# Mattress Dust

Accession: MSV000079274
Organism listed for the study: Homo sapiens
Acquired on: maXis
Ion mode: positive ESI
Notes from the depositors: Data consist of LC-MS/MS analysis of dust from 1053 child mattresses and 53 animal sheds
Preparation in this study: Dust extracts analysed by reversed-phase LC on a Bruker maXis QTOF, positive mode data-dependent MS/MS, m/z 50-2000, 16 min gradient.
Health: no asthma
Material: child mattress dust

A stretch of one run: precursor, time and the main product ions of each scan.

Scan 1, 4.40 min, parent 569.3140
569.3153(1000)

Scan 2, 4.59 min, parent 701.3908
701.3923(1000)

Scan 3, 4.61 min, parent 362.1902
362.1899(1000)
359.6826(449)

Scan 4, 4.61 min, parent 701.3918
701.3913(1000)

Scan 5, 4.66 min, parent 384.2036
384.2037(1000)
381.6965(130)

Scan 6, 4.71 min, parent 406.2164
406.2163(1000)
403.7090(75)
233.0666(64)

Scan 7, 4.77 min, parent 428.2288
428.2309(1000)
243.0256(142)
410.3011(97)
425.2127(81)
425.7256(62)
261.0423(60)

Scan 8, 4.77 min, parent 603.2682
415.1633(1000)
245.0685(754)
227.0581(408)
263.0802(357)
416.1673(279)
246.0708(85)
433.1706(83)
417.1639(80)
228.0623(79)
264.0819(73)
418.1782(47)
209.0450(44)
247.0682(37)
413.2546(33)

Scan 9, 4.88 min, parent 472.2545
472.2549(1000)
469.7496(61)
469.2546(42)

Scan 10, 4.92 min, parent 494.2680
494.2683(1000)
133.0845(55)
491.7649(47)
491.2670(44)
365.1498(43)

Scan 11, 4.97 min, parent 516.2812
516.2811(1000)
513.7817(68)

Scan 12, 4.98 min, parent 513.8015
166.0872(1000)
133.0841(946)

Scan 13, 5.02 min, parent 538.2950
538.2950(1000)
535.7859(77)

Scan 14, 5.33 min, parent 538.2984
498.6054(1000)
498.9424(877)
491.2803(637)
496.6010(505)
484.2731(483)
483.9471(462)
433.2812(408)
221.1376(395)
499.2635(354)
496.9441(339)
431.2233(331)
177.1116(315)
509.9996(311)
133.0848(295)
389.2499(285)
469.2563(277)
125.9846(266)
505.9542(234)
497.2789(232)
115.9639(228)
116.9715(226)
513.2802(226)
265.1659(226)
489.2666(222)
488.5971(220)
491.9464(215)
124.0843(215)
243.1526(213)
199.1247(205)
489.9441(202)
132.0041(199)
122.0206(190)

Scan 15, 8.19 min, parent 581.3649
581.3658(1000)
133.0843(43)

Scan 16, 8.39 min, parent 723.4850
723.4853(1000)
399.1776(62)

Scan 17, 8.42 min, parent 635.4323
635.4340(1000)

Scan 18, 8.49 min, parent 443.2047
443.2027(1000)
142.9384(213)
363.2457(73)
283.2656(48)
339.2431(33)
364.2456(32)

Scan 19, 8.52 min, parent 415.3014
415.3013(1000)
283.2612(219)
284.2563(51)

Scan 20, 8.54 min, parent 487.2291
487.2300(1000)
142.9375(114)
367.2814(89)
419.1745(88)
365.1406(74)
401.1649(54)
407.2698(49)
437.1806(44)
383.1537(37)
420.1738(28)
485.2791(28)

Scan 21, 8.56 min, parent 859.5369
859.5375(1000)
688.4293(50)
487.2311(49)
688.9281(44)

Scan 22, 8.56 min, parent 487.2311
487.2309(1000)
142.9382(133)
367.2832(70)
419.1772(57)
407.2697(54)
383.2757(32)
383.1509(25)
365.1405(25)
437.1876(20)
401.1694(18)
368.2830(15)
319.2189(14)
275.1968(11)

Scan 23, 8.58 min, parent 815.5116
815.5125(1000)
487.2268(179)
644.9031(50)
644.4036(47)
488.2326(41)
645.4116(34)

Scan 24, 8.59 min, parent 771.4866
771.4858(1000)
600.3734(40)
443.2021(22)
601.3771(21)
600.8802(18)

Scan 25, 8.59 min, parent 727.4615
727.4603(1000)

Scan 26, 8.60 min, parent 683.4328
683.4340(1000)

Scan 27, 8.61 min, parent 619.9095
133.0841(1000)
177.1125(559)
377.2200(405)
144.0752(394)

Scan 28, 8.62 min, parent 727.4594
727.4592(1000)
564.3322(15)

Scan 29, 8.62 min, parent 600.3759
600.3758(1000)
597.3791(67)
144.0729(54)
133.0858(46)
598.3905(35)
177.1181(33)

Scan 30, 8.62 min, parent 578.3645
578.3636(1000)
177.1103(47)
575.3830(36)
333.1788(34)
575.8633(28)
133.0841(28)
576.3784(26)
144.0750(25)
575.2887(25)
289.1602(22)

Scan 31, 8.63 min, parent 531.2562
531.2562(1000)
411.3068(79)
142.9385(46)
412.3174(45)
133.0840(41)
529.3121(34)

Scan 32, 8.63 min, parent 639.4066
639.4061(1000)
553.2960(20)

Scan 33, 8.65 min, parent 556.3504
556.3489(1000)
474.3500(67)
473.3388(56)
553.8408(46)
133.0867(40)
553.3556(37)
177.1118(28)
377.2109(22)

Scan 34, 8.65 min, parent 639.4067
639.4075(1000)
553.2981(10)

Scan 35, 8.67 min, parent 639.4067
639.4077(1000)
133.0856(9)

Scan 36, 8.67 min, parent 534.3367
534.3361(1000)
531.2543(154)
532.2579(112)
133.0863(53)
531.8373(44)
411.3078(42)
532.3819(34)
333.1891(31)

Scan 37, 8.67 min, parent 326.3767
326.3757(1000)
186.2209(285)

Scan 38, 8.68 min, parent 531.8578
133.0861(1000)
451.3005(788)
177.1103(703)
377.2021(542)

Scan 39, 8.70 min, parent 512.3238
512.3220(1000)
429.3176(282)
430.3210(136)
509.3264(71)
133.0851(54)
510.3269(47)

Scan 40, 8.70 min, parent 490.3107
490.3106(1000)
401.1624(91)
133.0859(73)
419.1737(70)
487.3129(60)
487.8034(60)
378.2148(52)
365.1463(48)
177.1100(48)
289.1561(46)
144.0758(46)
420.1623(45)
437.1832(45)
